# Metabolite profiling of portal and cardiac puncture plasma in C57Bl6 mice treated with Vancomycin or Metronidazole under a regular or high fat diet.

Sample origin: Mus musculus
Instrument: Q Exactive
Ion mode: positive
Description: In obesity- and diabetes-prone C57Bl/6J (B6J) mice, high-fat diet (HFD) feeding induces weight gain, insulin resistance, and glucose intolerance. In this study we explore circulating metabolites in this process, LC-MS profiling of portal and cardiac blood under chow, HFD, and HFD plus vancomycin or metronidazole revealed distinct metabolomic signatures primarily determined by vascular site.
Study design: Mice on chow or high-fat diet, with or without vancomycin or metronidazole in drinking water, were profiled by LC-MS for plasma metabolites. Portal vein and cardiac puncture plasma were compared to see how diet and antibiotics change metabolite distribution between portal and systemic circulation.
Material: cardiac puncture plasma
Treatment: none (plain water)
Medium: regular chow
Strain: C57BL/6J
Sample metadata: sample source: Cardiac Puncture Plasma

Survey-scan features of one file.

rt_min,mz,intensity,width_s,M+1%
1.64,416.297,5.7e5,3,28
1.64,360.178,4.7e5,3,23
1.64,562.355,3.6e5,4,36
1.64,781.463,2.6e5,4,-
1.64,353.136,2.5e5,3,-
1.64,489.208,2.3e5,3,28
1.64,321.164,8.8e5,2,13
1.64,116.052,6.5e5,4,-
1.64,576.371,3.3e5,5,37
1.64,269.097,2.7e5,3,-
1.64,414.225,2.4e5,3,-
1.64,388.266,2.2e5,3,-
1.65,341.350,6.7e5,4,21
1.65,164.033,5.3e5,2,-
1.65,504.351,4.7e5,5,38
1.65,327.075,4.5e5,3,-
1.65,402.281,4.2e5,3,29
1.65,390.282,3.8e5,3,-
1.65,443.309,3.8e5,3,29
1.65,373.256,3.4e5,4,-
1.65,702.436,3.2e5,3,41
1.65,330.261,2.5e5,7,-
1.65,504.277,2.3e5,3,-
1.65,251.199,2.3e5,7,-
1.65,446.236,2.2e5,2,-
1.65,297.240,2.1e5,11,-
1.65,297.056,1.9e5,2,-
1.65,474.339,1.8e5,5,-
1.65,531.404,1.8e6,4,33
1.65,762.492,1.2e6,4,45
1.65,676.420,7.2e5,3,36
1.65,688.421,4.5e5,4,48
1.65,149.059,4.3e5,4,-
1.65,376.266,3.1e5,3,24
1.65,269.245,3.0e5,3,-
1.65,487.323,2.2e5,3,-
1.66,748.477,1.9e6,3,43
1.66,662.406,8.4e5,3,40
1.66,223.168,6.0e5,6,20
1.66,184.096,5.4e5,3,-
1.66,264.052,5.3e5,3,-
1.66,442.168,4.4e5,3,29
1.66,648.390,4.3e5,4,38
1.66,362.251,4.0e5,6,-
1.66,476.355,2.3e5,5,-
1.66,674.405,2.3e5,4,46
1.66,225.183,2.2e5,6,-
1.66,660.390,2.1e5,4,-
1.66,604.437,2.1e5,5,-
1.66,476.319,1.6e6,5,24
1.66,446.308,1.1e6,6,25
1.66,734.462,6.8e5,4,51
1.66,327.229,5.7e5,3,26
1.66,559.380,5.2e5,4,-
1.66,590.422,4.3e5,4,42
1.66,452.334,3.1e5,3,26
1.66,548.341,2.2e5,3,-
1.66,455.297,2.0e5,3,-
1.66,753.432,2.0e5,4,-
1.66,734.270,1.9e5,4,-
1.66,676.456,1.8e5,4,46
1.66,662.442,1.7e5,4,-
1.67,301.214,4.2e5,5,27
1.67,490.335,1.4e6,5,26
1.67,473.308,7.8e5,3,-
1.67,221.152,6.4e5,6,18
1.67,688.596,4.1e5,4,52
1.67,578.255,3.6e5,4,31
1.67,175.147,2.4e5,4,-
1.67,541.370,2.3e5,3,-
1.68,576.406,2.5e6,4,-
1.68,690.612,1.9e6,4,54
1.68,223.987,5.6e5,7,-
1.68,634.374,3.7e5,4,39
1.68,135.116,3.4e5,4,-
1.68,285.092,2.7e5,5,-
1.68,385.344,2.3e5,4,-
1.68,614.239,2.3e5,5,-
1.68,567.346,2.0e5,4,-
1.68,662.478,1.9e5,4,48
1.68,581.362,1.7e5,2,-
1.68,460.323,1.7e5,4,-
1.68,666.613,1.4e6,4,46
1.68,720.446,5.8e5,4,36
1.69,383.364,9.5e5,2,29
1.69,467.259,9.1e5,4,-
1.69,545.365,5.7e5,4,-
1.69,397.380,4.8e5,3,26
1.69,243.209,2.6e5,2,-
1.69,121.100,2.4e5,4,-
1.69,441.281,2.3e5,4,-
1.69,147.116,2.1e5,4,-
1.69,562.391,2.0e6,5,33
1.69,459.292,8.8e5,4,-
1.69,502.241,8.5e5,4,-
1.69,577.410,8.3e5,4,-
1.69,354.261,5.1e5,4,-
1.69,413.214,4.1e5,7,-
1.69,161.131,3.7e5,3,-
1.69,706.431,3.4e5,4,32
1.69,165.090,2.9e5,4,-
1.69,527.354,2.6e5,4,37
1.69,149.132,2.0e5,4,-
1.69,648.462,2.0e5,4,-
1.69,123.116,1.8e5,6,-
1.69,391.282,2.3e6,3,26
1.69,620.359,4.3e5,4,-
1.69,432.292,2.3e5,9,-
1.69,453.243,2.1e5,3,-
1.70,373.271,1.2e6,3,29
1.70,468.262,2.3e5,3,-
1.70,634.447,2.1e6,4,35
1.70,355.260,4.1e5,3,30
1.70,692.415,2.6e5,5,-
1.70,560.379,2.0e5,5,-
1.70,318.197,1.9e5,4,-
1.71,448.288,2.6e6,3,25
1.71,431.261,2.4e6,3,13
1.71,517.334,1.8e6,4,-
1.71,488.319,1.5e6,4,27
1.71,474.303,1.5e6,5,29
1.71,353.245,1.5e6,3,25
1.71,334.220,1.2e6,5,18
1.71,539.316,7.6e5,3,25
1.71,413.250,7.0e5,3,28
1.71,620.432,6.0e5,3,36
1.71,418.250,5.6e5,2,-
1.71,536.367,5.4e5,3,-
1.71,313.319,4.1e5,5,-
1.71,551.385,3.3e5,4,-
1.71,639.402,3.1e5,4,-
1.71,396.238,3.0e5,2,-
1.71,515.345,2.2e5,4,-
1.71,672.551,2.2e5,3,-
1.71,449.146,6.0e5,4,22
1.71,522.235,5.5e5,4,39
1.71,345.225,3.7e5,9,-
1.71,303.178,1.9e5,6,-
1.72,499.323,1.2e6,4,35
1.72,317.193,1.2e6,5,-
1.72,458.271,8.8e5,2,-
1.72,418.276,3.8e5,9,-
1.72,478.202,2.2e5,3,-
1.72,345.261,1.9e5,4,-
1.72,535.364,1.9e6,3,-
1.72,399.235,1.1e6,3,25
1.72,462.199,6.5e5,3,29
1.72,448.324,5.9e5,4,33
1.72,546.361,5.5e5,5,39
1.72,611.371,5.3e5,3,40
1.72,439.228,5.0e5,3,-
1.72,646.536,4.8e5,3,49
1.72,313.235,4.2e5,5,-
1.72,265.178,3.1e5,9,-
1.72,320.204,3.1e5,6,-
1.72,219.194,2.9e5,3,-
1.72,317.208,2.3e5,4,-
1.72,466.246,2.3e5,5,-
1.73,431.297,8.4e5,5,-
1.73,294.152,8.1e5,4,-
1.73,157.049,7.5e5,4,-
1.73,331.245,5.7e5,5,-
1.73,425.212,2.7e5,3,-
1.73,678.399,2.6e5,3,-
1.73,541.275,2.2e5,2,-
1.73,418.174,2.0e5,4,-
1.73,511.285,1.5e6,3,26
1.73,203.090,1.1e6,5,-
1.73,285.288,9.8e5,5,17
1.73,306.189,7.7e5,3,-
1.73,650.639,7.0e5,4,50
1.73,571.380,6.5e5,4,35
1.73,430.240,5.0e5,5,-
1.73,636.624,3.0e5,3,-
1.73,671.266,2.9e5,4,62
1.73,451.227,2.9e5,4,-
1.73,459.277,2.3e5,4,-
1.73,483.292,2.2e5,4,-
1.73,130.084,1.9e5,2,-
1.73,632.626,1.8e5,2,-
1.73,403.230,2.6e6,3,-
1.73,648.624,1.9e6,3,44
1.73,465.243,7.5e5,4,-
1.73,385.219,6.8e5,3,-
1.73,498.273,5.4e5,4,-
1.73,437.212,5.1e5,4,41
1.73,274.199,4.6e5,8,-
1.73,425.249,3.4e5,5,-
1.73,399.271,3.2e5,4,-
1.73,397.219,3.0e5,5,-
1.73,180.101,2.7e5,4,-
1.73,289.162,2.2e5,4,-
1.74,471.292,2.7e6,3,29
1.74,389.214,2.1e6,3,18
1.74,518.331,7.7e5,5,36
1.74,388.157,4.3e5,4,-
1.74,348.235,3.1e5,7,-
1.74,390.245,2.5e5,5,-
1.74,655.271,2.0e5,4,-
1.74,360.235,1.4e6,5,-
1.74,317.230,1.2e6,4,18
1.74,420.293,8.4e5,4,21
1.74,299.219,7.5e5,4,20
1.74,592.402,6.5e5,4,36
1.74,211.108,4.0e5,3,-
1.74,371.204,3.4e5,4,-
1.74,120.044,2.5e5,3,-
1.74,411.196,2.2e5,2,-
1.74,138.054,1.8e5,3,-
1.75,497.269,2.2e6,3,-
1.75,267.170,2.2e6,3,14
1.75,406.241,2.1e6,3,23
1.75,256.189,2.0e6,4,-
1.75,246.168,6.4e5,5,-
1.75,630.613,5.2e5,3,48
1.75,265.102,4.5e5,3,-
1.75,620.592,4.1e5,3,45
1.75,273.215,2.9e5,3,-
1.75,101.059,2.5e5,4,-
1.75,392.225,9.6e5,3,23
1.75,403.266,7.7e5,5,-
1.75,385.256,5.4e5,3,29
1.75,375.199,4.9e5,3,-
1.75,238.179,4.6e5,4,-
1.75,385.292,4.0e5,4,-
1.75,287.219,3.3e5,4,-
1.75,217.142,3.0e5,4,-
1.75,242.173,2.9e5,3,-
1.75,604.599,2.8e5,3,-
1.75,646.608,2.7e5,3,65
1.75,292.152,2.5e5,2,-
1.75,269.209,2.3e5,5,-
1.75,374.251,2.3e5,4,-
1.75,302.230,2.3e5,7,-
1.75,353.230,1.8e5,2,-
1.76,578.386,2.4e6,3,33
1.76,461.272,2.0e6,3,24
1.76,156.137,1.2e6,3,-
1.76,406.277,1.1e6,3,22
1.76,622.608,1.0e6,3,41
1.76,218.137,8.4e5,8,-
1.76,346.220,7.6e5,4,19
1.76,389.251,6.5e5,4,-
1.76,253.178,3.8e5,5,-
1.76,361.183,3.4e5,3,-
1.76,255.063,2.8e5,4,-
1.76,411.234,2.6e5,5,-
1.76,98.984,2.0e5,2,-
1.76,337.235,1.8e5,2,-
1.76,236.130,1.8e5,2,-
1.76,389.287,2.1e6,3,23
1.76,371.276,2.0e6,3,23
1.76,432.189,1.9e6,3,33
1.76,178.085,1.8e6,3,-
1.76,483.253,1.4e6,3,-
1.76,371.240,8.7e5,4,-
1.76,329.193,7.9e5,6,-
1.76,490.297,6.0e5,2,-
1.76,375.235,6.0e5,4,-
1.76,378.209,5.1e5,3,-
1.76,207.137,4.6e5,7,-
1.76,543.350,4.6e5,4,-
1.76,279.111,4.5e5,4,-
1.76,174.148,4.1e5,3,-
1.76,129.090,3.3e5,6,-
1.76,251.162,3.3e5,4,-
1.76,272.184,3.3e5,6,-
1.76,339.214,2.1e5,3,-
1.76,113.059,1.8e5,4,-
1.77,447.256,1.8e6,3,17
1.77,327.214,9.0e5,5,19
1.77,237.147,8.3e5,4,-
1.77,417.282,8.1e5,6,-
1.77,392.261,8.1e5,4,23
1.77,332.204,6.7e5,5,-
1.77,329.147,6.4e5,5,-
1.77,358.264,5.1e5,4,-
1.77,347.204,4.3e5,3,-
1.77,115.075,3.2e5,3,-
1.77,297.204,2.7e5,6,-
1.77,124.111,2.6e5,4,-
1.77,210.111,2.2e5,4,-
1.77,243.194,1.7e5,7,-
1.77,364.230,8.8e5,4,20
1.77,357.225,6.5e5,5,-
1.77,564.370,4.3e5,2,-
1.77,309.204,3.1e5,4,-
1.77,139.111,3.0e5,5,-
1.77,255.194,3.0e5,4,-
1.77,195.137,2.7e5,4,-
1.77,108.080,2.6e5,2,-
1.78,273.204,9.4e5,3,-
1.78,228.158,9.2e5,3,-
1.78,315.178,8.5e5,9,20
1.78,304.173,5.3e5,6,-
1.78,631.234,4.9e5,3,-
1.78,185.116,4.6e5,6,-
1.78,203.127,4.1e5,3,-
1.78,325.198,4.0e5,5,-
1.78,333.188,3.5e5,3,-
1.78,306.225,3.3e5,5,-
1.78,268.152,3.3e5,4,-
1.78,319.282,2.9e5,3,-
1.78,409.181,2.7e5,4,-
1.78,346.254,2.4e5,3,-
1.78,666.634,2.1e5,1,-
1.78,419.178,1.8e5,4,-
1.78,357.261,2.5e6,3,-
1.78,415.229,2.1e6,4,20
1.78,469.238,1.3e6,3,23
1.78,350.215,1.0e6,3,-
1.78,341.230,7.8e5,5,23
1.78,378.246,5.7e5,4,-
1.78,376.194,4.2e5,3,-
1.78,307.188,2.6e5,6,-
1.78,102.091,2.0e5,5,-
1.78,364.193,1.8e5,2,-
1.78,284.183,1.7e5,3,-
1.78,406.313,1.8e6,4,25
1.78,260.192,1.3e6,3,-
1.78,276.215,1.2e6,5,16
1.78,390.209,9.1e5,3,24
1.78,641.255,8.2e5,6,39
1.78,455.222,7.7e5,3,-
1.78,221.116,6.3e5,4,-
1.78,109.101,6.2e5,7,-
1.78,295.188,5.7e5,4,-
1.78,210.148,4.8e5,3,-
1.78,320.240,4.7e5,4,-
1.78,97.101,4.6e5,3,-
1.78,276.181,4.6e5,1,-
1.78,311.182,4.5e5,5,-
1.78,318.189,4.0e5,4,-
1.78,508.205,3.9e5,4,-
1.78,423.196,3.0e5,4,-
1.78,152.106,2.4e5,4,-
1.78,657.286,2.4e5,2,-
1.78,311.219,2.2e5,5,-
1.78,355.245,2.1e5,4,-
1.78,304.246,1.9e5,2,-
1.78,90.312,1.7e5,2,-
1.78,369.187,1.7e5,2,-
1.79,239.162,1.5e6,4,17
1.79,538.516,5.1e5,3,-
1.79,301.162,4.5e5,5,-
1.79,314.202,4.3e5,7,-
1.79,313.139,2.9e5,2,-
1.79,85.810,2.0e5,2,-
1.79,76.598,2.0e5,2,-
1.79,283.173,1.9e5,4,-
1.79,476.282,4.7e5,4,-
1.79,143.106,3.9e5,2,-
1.79,107.085,3.3e5,5,-
1.79,274.164,3.3e5,11,-
1.79,83.084,3.2e5,3,-
1.79,404.261,3.2e5,8,-
1.79,388.202,2.8e5,4,-
1.79,344.226,2.8e5,5,-
1.80,125.095,2.4e6,4,11
1.80,401.214,2.1e6,4,21
1.80,399.247,2.0e6,3,23
1.80,419.225,8.1e5,2,-
1.80,237.111,7.5e5,5,-
1.80,232.153,5.7e5,5,-
1.80,508.309,4.4e5,2,-
1.80,146.059,3.9e5,3,-
1.80,322.183,3.2e5,3,-
1.80,370.105,3.1e5,2,-
1.80,389.168,3.0e5,3,-
1.80,456.225,2.1e5,3,-
1.80,239.126,1.1e6,9,19
1.80,132.044,9.7e5,5,-
1.80,254.137,8.7e5,4,13
1.80,163.074,7.0e5,4,-
1.80,111.020,6.4e5,5,-
1.80,375.152,6.0e5,3,-
1.80,336.199,4.9e5,3,-
1.80,405.209,3.8e5,3,-
1.80,287.147,3.5e5,4,-
1.80,448.251,2.6e5,2,-
1.80,491.282,2.3e5,3,-
1.80,522.324,2.3e5,2,-
1.80,376.230,2.2e5,5,-
1.80,397.254,2.1e5,1,-
1.81,223.131,2.0e6,4,-
1.81,269.127,1.7e6,5,-
1.81,222.057,1.0e6,3,-
1.81,256.153,9.1e5,6,-
1.81,282.140,8.2e5,3,-
1.81,281.172,8.0e5,5,-
1.81,225.147,7.2e5,6,-
1.81,441.207,6.2e5,3,-
1.81,122.059,5.6e5,2,-
1.81,202.016,5.1e5,2,-
1.81,359.240,4.3e5,4,-
1.81,357.142,3.3e5,3,-
1.81,355.146,3.0e5,2,-
1.81,279.193,2.4e5,4,-
1.81,480.210,2.3e5,1,-
1.81,254.210,2.2e5,3,-
